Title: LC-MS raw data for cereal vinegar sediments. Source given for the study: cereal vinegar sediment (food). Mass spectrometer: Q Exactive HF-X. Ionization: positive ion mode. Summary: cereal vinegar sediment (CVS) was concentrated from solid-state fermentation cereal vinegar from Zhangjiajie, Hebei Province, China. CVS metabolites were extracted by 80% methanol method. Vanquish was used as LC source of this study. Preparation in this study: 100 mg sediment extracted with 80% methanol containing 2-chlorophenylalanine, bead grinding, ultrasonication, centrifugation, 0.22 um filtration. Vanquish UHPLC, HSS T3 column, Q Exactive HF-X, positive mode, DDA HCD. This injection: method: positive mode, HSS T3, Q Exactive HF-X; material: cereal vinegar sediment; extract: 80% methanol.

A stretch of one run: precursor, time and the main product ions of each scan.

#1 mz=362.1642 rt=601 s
>30%: 339.1504 | 5-30%: 70.0660	72.0816	264.1430	265.1456	281.0823	309.0774	321.1397	362.1632 | <5%: 71.0693	86.0970	120.0814	263.1401	267.0656	303.1296	317.1187	340.1549	344.1503

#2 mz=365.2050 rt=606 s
>30%: 252.1211	365.2030 | 5-30%: 178.0869	234.0772	234.1119	266.1368	347.1500 | <5%: 86.0972	120.0811	140.0703	153.0532	154.0853	163.0753	206.0826	206.1171	220.1334	252.0912	301.1201

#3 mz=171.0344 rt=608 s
>30%: 130.0083	148.0187 | 5-30%: 78.9978	97.0082	102.0137	120.0240	130.0502 | <5%: 72.0452	72.0815	84.0451	86.0188	88.9534	88.9819	89.0716	106.9923	126.0919	143.1183	171.0339

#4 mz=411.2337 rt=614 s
>30%: 70.0659	72.0818	81.0342	86.0971	109.0289	116.0708	147.0430	198.0916	222.0033	244.0361	256.9402	266.9852	323.1597	329.1368	346.6518	351.2150	393.1465	393.1928

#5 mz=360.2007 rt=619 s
>30%: 177.0551	178.0585 | 5-30%: 145.0288	146.0322	165.1028	166.1062	183.1134 | <5%: 70.0659	130.0501	147.0919	148.0956	179.0600	184.1169	221.0452	263.1395	315.1724

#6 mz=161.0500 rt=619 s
>30%: 138.0345	161.0501 | 5-30%: 120.0240 | <5%: 102.0136	105.0707	143.0399

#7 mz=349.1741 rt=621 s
>30%: 349.1699 | 5-30%: 70.0657	81.0339	86.0971	95.0130	116.0708	120.0807	121.0279	135.0442	173.9138	200.1067	206.0825	215.1182	232.0974	303.1362	303.1719	304.1201	331.1689

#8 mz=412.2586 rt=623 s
>30%: 412.2628 | 5-30%: 70.0660	81.0343	86.0971	152.1078	219.1135	366.1408 | <5%: 109.0287	120.0813	139.9182	151.0394	151.1232	166.0869	221.0788	229.1596	253.1528	267.1723	306.1199

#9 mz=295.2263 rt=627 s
>30%: 120.0812 | 5-30%: 222.1283	267.1497 | <5%: 113.0351	121.0847	130.0656	204.0900	223.1315	250.1230	268.1531

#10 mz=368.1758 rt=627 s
>30%: 301.1713 | 5-30%: 72.0817	81.0344	86.0973	283.1602	305.1146	322.1453	324.1872	345.1603 | <5%: 109.0289	152.1080	156.1021	209.1302	257.0551	297.1127	350.1487	351.0850	363.1698

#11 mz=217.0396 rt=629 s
>30%: 148.0189	166.0296	176.0140 | 5-30%: 156.0573	176.9727	194.0234	202.0626 | <5%: 60.0450	72.0813	91.0546	130.0083	153.0519	158.0037	176.0513	189.0560	189.0908	190.0874	194.0421

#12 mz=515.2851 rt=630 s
>30%: 515.2848 | 5-30%: 70.0660	86.0972	183.1497	263.1395	341.1866	360.1947	425.2521	497.2738 | <5%: 51.9902	246.9832	249.1136	287.1404	306.1566	335.2161	337.2360	353.2303	365.1211

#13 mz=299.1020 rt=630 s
>30%: 253.0978	281.0931	299.1018 | 5-30%: 72.0815	86.0969	95.0135	121.0652	203.0831	225.1037	237.1023	271.0981	271.1443 | <5%: 69.0706	81.0341	178.0872	197.1079	213.0674	241.0069

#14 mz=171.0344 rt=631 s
>30%: 130.0083	148.0188 | 5-30%: 78.9978	97.0083	102.0137	120.0241	130.0503 | <5%: 72.0452	72.0816	84.0452	86.0189	88.9534	88.9821	89.0717	118.9844	126.0919	143.1181	171.0346

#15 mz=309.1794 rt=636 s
>30%: 263.0821	281.0930 | 5-30%: 154.0504	177.0552	199.1084	264.0838	282.0947	291.0771 | <5%: 72.0816	86.0972	108.0451	182.1188	196.0957	210.1133	219.1145	263.1395	277.0869	291.1985

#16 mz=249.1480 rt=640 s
>30%: 232.0975 | 5-30%: 204.1027	231.0651	249.1494 | <5%: 60.0451	69.0706	81.0342	81.0704	83.0496	95.0861	111.0443	152.0697	188.1072	189.0552	190.0874	203.0701	203.0892	231.1396

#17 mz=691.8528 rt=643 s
>30%: 70.0660	263.1400	360.1927 | 5-30%: 86.0970	195.1148	217.1348	220.9422	314.1861	322.1781	361.1934	550.5272	686.3162 | <5%: 113.9784	201.7941	223.8127	245.7404	382.3941	393.7177

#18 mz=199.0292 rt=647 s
>30%: 106.9925	125.0030	158.0033 | 5-30%: 176.0140	181.0979 | <5%: 74.0971	78.9977	97.0082	116.9766	125.0710	128.9512	130.0084	139.0868	148.0186	151.0873	153.1027	154.0867	163.0873

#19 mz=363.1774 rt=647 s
>30%: 363.1764 | 5-30%: 70.0656	72.0814	81.0342	86.0971	112.0398	116.0706	121.0283	220.1439	285.2594	317.1821	334.1909	338.2851 | <5%: 95.0068

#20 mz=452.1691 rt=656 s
>30%: 339.1893 | 5-30%: 226.1065	293.1835	311.1238	452.1641 | <5%: 70.0661	81.0341	86.0972	156.0772	194.1179	310.1193	321.1803	435.1974

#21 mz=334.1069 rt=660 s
>30%: 288.1604 | 5-30%: 210.0059	220.0974	232.0980	252.0547	270.0673	334.1100 | <5%: 69.0707	70.0658	220.7882	234.0462	252.0807	260.1647	288.1980	289.1655	307.0956	311.8757	316.1180

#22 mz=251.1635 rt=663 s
>30%: 81.0706	86.0970	93.0704	95.0494	95.0862	107.0859	109.1015	123.1178	125.0236	130.0084	148.0191	173.1091	191.1188	207.1488	211.1443	233.0988	233.1549	234.1139

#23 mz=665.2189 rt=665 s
>30%: 440.1457 | 5-30%: 425.1195	524.5028	665.2153 | <5%: 66.0756	70.0663	86.8722	158.9286	305.3768	306.1318

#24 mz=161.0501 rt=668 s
>30%: 138.0345	161.0503 | 5-30%: 120.0241 | <5%: 88.0238	102.0136	119.9577	143.0401

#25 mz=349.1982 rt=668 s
>30%: 69.0706	95.0496	109.0652	109.1015	120.0813	144.0446	181.0490	190.0866	197.0922	230.0566	267.0916	285.1013	303.1090	305.2942	312.1584	322.1083	328.2383	331.1904

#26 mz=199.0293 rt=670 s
>30%: 106.9925	125.0030	158.0033 | 5-30%: 176.0139	181.0977 | <5%: 74.0971	78.9978	97.0082	113.0601	116.9769	125.0715	128.9515	130.0083	148.0189	151.0868	153.1027	154.0867	163.0871

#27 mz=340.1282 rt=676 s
>30%: 187.0871 | 5-30%: 98.9848	154.0870	166.0506	237.0346	294.1154	299.0498	322.2760 | <5%: 81.0342	83.0863	95.0864	97.1017	109.0294	138.0557	211.0766	253.0862	312.1281	317.0621

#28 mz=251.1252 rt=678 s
>30%: 233.1657 | 5-30%: 57.0707	120.0812	121.0848	163.0755	166.0868	167.0904	205.1709 | <5%: 69.0707	81.0705	85.0656	95.0861	109.1016	130.0081	148.0195	191.1186	233.0819	234.1696

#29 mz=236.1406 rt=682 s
>30%: 195.1150 | 5-30%: 208.0147 | <5%: 60.0451	86.0973	105.0340	172.9780	176.0430	176.9725	177.1030	190.0039	190.1230	194.9664	196.1184	208.1336	212.9648	218.0823	218.1183	218.1907

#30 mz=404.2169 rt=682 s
>30%: 164.1074	192.1028	351.0866 | 5-30%: 68.9202	87.0332	89.0323	104.9340	174.2154	206.1775	233.1646	281.0821	309.0753	323.0922	360.1245	404.2177

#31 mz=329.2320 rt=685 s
>30%: 57.0705	67.0548	86.0970	93.0699	95.0862	97.0654	120.0808	121.1012	125.0963	135.1173	151.0396	154.0863	265.1134	266.0721	284.1293	311.0916	311.1396	312.1252

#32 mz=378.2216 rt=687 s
>30%: 337.1961	355.2072 | 5-30%: 121.1016	144.0654	187.0608	214.0237	235.1119	255.1172	273.1280	319.1869	378.2241 | <5%: 72.0813	93.0701	188.0694	189.7875	204.1014	242.9001	261.1612

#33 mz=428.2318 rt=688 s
>30%: 185.0119	199.0269	269.0692	369.1976 | 5-30%: 158.9952	170.9960	173.0110	174.9904	189.0072	197.0470	203.0215	241.0744	247.0481	269.1055	287.0810	351.1463	351.1871	387.2130

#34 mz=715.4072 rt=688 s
>30%: 245.0481	267.0684	349.1471	367.1577 | 5-30%: 227.0363	285.0797	308.0939	385.1706 | <5%: 70.0659	262.1624	268.0641	271.0618	365.9667	408.1854

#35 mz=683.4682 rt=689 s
>30%: 353.2213 | 5-30%: 253.1288	317.1968	335.2075	371.2283 | <5%: 213.0966	235.1198	264.2704	271.1394	358.2221	369.1949	375.7307	376.2326	394.2436	608.9671

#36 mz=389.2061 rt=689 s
>30%: 272.1650	349.1465 | 5-30%: 149.0964	177.0912	187.0067	230.1200	244.1339	272.1301	276.0866	343.1638	348.1492	367.1569	369.1965	371.2576 | <5%: 65.0064	149.9667	216.0993	300.1625

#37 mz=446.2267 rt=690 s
>30%: 349.1737	446.2299 | 5-30%: 203.2593	242.1545	303.1683

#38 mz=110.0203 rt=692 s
>30%: 77.9996	87.0048 | 5-30%: 82.0659	88.0050 | <5%: 56.9656	60.0452	68.9942	72.9381	78.9999	79.0188	88.0238	92.0499	96.0101	97.0104

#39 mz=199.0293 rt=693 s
>30%: 106.9925	125.0030	158.0033 | 5-30%: 153.1024	176.0138	181.0976 | <5%: 74.0971	78.9978	97.0083	116.9623	125.0716	128.9511	130.0083	139.0866	148.0185	151.0871	154.0868	163.0872

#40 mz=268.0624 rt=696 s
>30%: 211.1236 | 5-30%: 184.0993	227.0376	245.0477	253.1704 | <5%: 86.0971	121.0658	131.0494	136.0623	167.0824	182.1012	183.0924	185.1083	225.0215	240.1027	243.0326	246.0509	250.1448

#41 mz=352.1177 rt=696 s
>30%: 306.1501	352.1186 | 5-30%: 255.0776 | <5%: 76.0401	88.0327	109.0290	134.0607	172.1133	193.1344	208.0611	221.1288	227.0812	237.0664	306.0798	306.1174	307.1540	324.1263	334.1076

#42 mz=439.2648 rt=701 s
>30%: 189.1645	191.1797	198.0920	203.1793	242.1537	292.1332	379.2494	393.1802 | 5-30%: 95.0863	165.1272	263.0698	310.1429

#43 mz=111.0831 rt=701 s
>30%: 88.0050 | 5-30%: 56.9656	60.0453	77.9996	78.9997	79.0187	87.0049	88.0239	89.0025	97.0101 | <5%: 55.0550	68.0502	70.0134	74.9761	79.9970	83.0497	83.0608	91.0063

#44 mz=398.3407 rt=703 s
>30%: 398.3426 | 5-30%: 206.1292 | <5%: 69.0703	86.0971	95.0861	105.9040	135.1160	147.1171

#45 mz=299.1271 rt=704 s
>30%: 57.0707	71.0863	95.0498	121.0653	239.1072 | 5-30%: 69.0706	81.0706	83.0861	85.1017	95.0860	123.1172	197.0960	211.1119	229.0866	253.1229	257.0822	257.1190	271.1382

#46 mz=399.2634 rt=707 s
>30%: 399.2659 | 5-30%: 167.0704	354.1718	367.1648	381.2542 | <5%: 86.0965	156.2000	353.1878

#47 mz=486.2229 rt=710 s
>30%: 311.1764	327.1715 | 5-30%: 341.1868 | <5%: 77.8729	218.1465	222.9672	240.1063	306.1328

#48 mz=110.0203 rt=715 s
>30%: 77.9995	87.0047 | 5-30%: 88.0049 | <5%: 56.9657	68.9941	72.9383	78.9997	79.0186	82.0658	96.0099

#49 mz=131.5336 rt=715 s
>30%: 86.0972 | 5-30%: 88.0050 | <5%: 60.0453	69.0707	70.0133	78.9999	79.0187	84.0451	85.0483	88.0238	89.0027	91.0551	97.0103	111.0211	115.9650

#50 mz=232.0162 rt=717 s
>30%: 149.9408	167.9747	190.9906 | 5-30%: 88.0760	167.9518	185.9854	186.0921	190.9456	204.1036	208.9560	209.0018	214.1079 | <5%: 86.0970	144.0449	149.9644	190.0866	191.9936	210.0066

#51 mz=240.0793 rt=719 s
>30%: 194.1543	240.0810 | 5-30%: 126.0555	212.1071 | <5%: 56.9656	69.0707	81.0707	95.0861	97.1017	130.9664	138.0913	158.9495	176.9602	194.0828	194.1190	194.1899	222.0559	222.1151

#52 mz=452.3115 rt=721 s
>30%: 280.3005	298.3122	322.1088	340.1191	365.1275	434.1622 | 5-30%: 55.9515	81.0342	90.9307	135.8233	180.1026	223.2587	347.1149	364.1140	366.1337	401.2672	416.6984

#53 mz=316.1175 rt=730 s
>30%: 298.1446 | 5-30%: 60.0453	98.9849	238.0865	270.1128	270.1486	298.1098	316.1182 | <5%: 109.0288	151.0390	207.0052	212.1084	228.1026	252.1381	256.0974	256.1324	288.1587	299.1471

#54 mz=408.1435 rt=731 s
>30%: 408.1446 | 5-30%: 86.0969	164.0709	273.0423	305.1049	306.1114	367.1559	390.1339 | <5%: 51.0041	98.9846	136.0756	155.0108	257.0487	380.1506	382.9159	393.1254

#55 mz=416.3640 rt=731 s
>30%: 150.0678	151.0758	191.1070	258.1492	416.3667 | 5-30%: 152.0830	164.0834	256.1703	272.1646	306.1404 | <5%: 56.0214	118.0865	120.9673	177.0924	192.1109	263.0620	286.1428	373.3138

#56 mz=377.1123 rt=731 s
>30%: 246.0798	289.0982	331.1451 | 5-30%: 101.0235	218.1173	245.1286	271.0866	317.0912	333.1567	335.1655	336.1702	349.1158 | <5%: 61.0292	69.0704	123.0441	220.8590	263.1384	333.2172

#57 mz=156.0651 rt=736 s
>30%: 115.9646 | 5-30%: 72.9380	74.9384	105.0736	113.9642	114.9663	133.9751	156.0666 | <5%: 73.9384	92.9488	110.0605	115.0394	128.0712	131.9743	132.9763	133.1048	138.0554	138.0909

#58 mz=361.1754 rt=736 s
>30%: 220.0981	315.1713 | 5-30%: 180.1383	193.0507	248.0913	248.1231	257.0810	320.0934	320.1983	338.2104 | <5%: 52.0548	94.8751	95.0500	121.0666	177.0545	251.2549	259.1120

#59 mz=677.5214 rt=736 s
>30%: 536.5045 | 5-30%: 140.0476	184.0744	221.2460 | <5%: 180.8682	203.0416	264.3168

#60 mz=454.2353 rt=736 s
>30%: 311.1763	313.2753 | 5-30%: 208.1692	282.2792 | <5%: 62.0607	86.0100	112.8821	121.1023	218.8866	334.7758	364.1159	369.1982	374.0508	382.2450	400.2630

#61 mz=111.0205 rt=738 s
>30%: 78.9997	88.0050 | 5-30%: 56.9656	60.0453	77.9995	79.0185	87.0047	89.0026	97.0102 | <5%: 55.0549	70.0133	74.9759	79.9971	82.0530	83.0606	93.0023

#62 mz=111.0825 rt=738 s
>30%: 78.9997	88.0050 | 5-30%: 56.9656	60.0452	77.9995	79.0186	87.0048	89.0027	97.0102 | <5%: 69.9945	70.0133	74.9760	79.9974	83.0607	91.0063	98.0078	100.0119

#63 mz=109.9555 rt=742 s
>30%: 78.9997	88.0050 | 5-30%: 56.9656	60.0452	77.9995	79.0185	87.0048	89.0025	97.0102 | <5%: 55.0550	70.0136	74.9764	79.9975	83.0500	90.0086	91.0064	93.0025	100.0120

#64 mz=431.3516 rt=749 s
>30%: 272.1652 | 5-30%: 151.0758	164.0834	165.0909	167.0713	222.1865	251.1808	269.1915	273.1698 | <5%: 57.0709	69.0707	85.1018	95.0861	109.1018	149.0968	166.0955	191.1078	272.1307

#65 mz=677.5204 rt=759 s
>30%: 536.5043 | 5-30%: 184.0736	435.2860	518.4914	590.4772 | <5%: 66.9180	78.8712	95.0068	140.0471	160.8275	224.7505	253.2165	264.2696	267.2310	308.2942	366.8314	384.0078	385.7802

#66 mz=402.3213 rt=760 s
>30%: 159.0659	270.2799	402.3264 | 5-30%: 88.0765	99.0449 | <5%: 54.0684	57.0708	71.0863	115.0399	119.0499	184.0746	210.0934	220.1184	271.2835	356.1317

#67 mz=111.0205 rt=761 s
>30%: 78.9997	88.0050 | 5-30%: 77.9994	89.0027	97.0102 | <5%: 56.9655	60.0451	69.0715	69.9945	70.0129	79.9974	83.0494	83.9976	87.0046	91.0065	98.9626	100.0121

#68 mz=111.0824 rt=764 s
>30%: 78.9997	88.0050 | 5-30%: 79.9973	89.0026	97.0102 | <5%: 56.9657	60.0451	69.9946	77.9995	87.0045	91.0064	93.0027	98.0079	98.9618	100.0117

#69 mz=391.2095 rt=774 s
>30%: 391.2079 | 5-30%: 57.0707	67.0550	69.0707	71.0865	95.0860	137.0970	149.0243	155.1074	167.0002	222.8933	237.2875	249.1473	309.2625	345.1602	350.1495	351.1870	387.1985

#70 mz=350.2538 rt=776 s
>30%: 133.1048	171.1205 | 5-30%: 56.0502	115.0944	135.0841	143.0891	156.1201	263.1326	281.1427	332.2963 | <5%: 81.0706	95.0863	109.0317	143.0775	172.1223	192.1396	193.1421	218.1585

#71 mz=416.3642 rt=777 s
>30%: 151.0758	191.1072	416.3668 | 5-30%: 119.0862	120.0893	150.0680	152.0834	164.0836	177.0913 | <5%: 57.0706	76.0399	97.1018	138.0679	163.0761	191.0872	192.1118	205.1230	373.3132

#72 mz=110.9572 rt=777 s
>30%: 78.9997	88.0050 | 5-30%: 89.0025	97.0102 | <5%: 56.9654	60.0451	77.9997	79.9972	87.0045	91.0062	93.0023	100.0120

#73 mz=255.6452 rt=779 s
>30%: 200.1073 | 5-30%: 186.1281	188.1074	214.1232	228.1754 | <5%: 50.0254	64.0404	69.0706	143.0860	145.1016	171.0808	172.1127	177.1026	195.1129	237.1240

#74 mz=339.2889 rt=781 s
>30%: 55.0551	57.0343	57.0708	67.0550	69.0707	81.0706	83.0862	95.0861	97.1019	109.1017	121.1017	135.1174	191.0015	316.0850 | 5-30%: 71.0863	111.0810	111.1173	149.1330
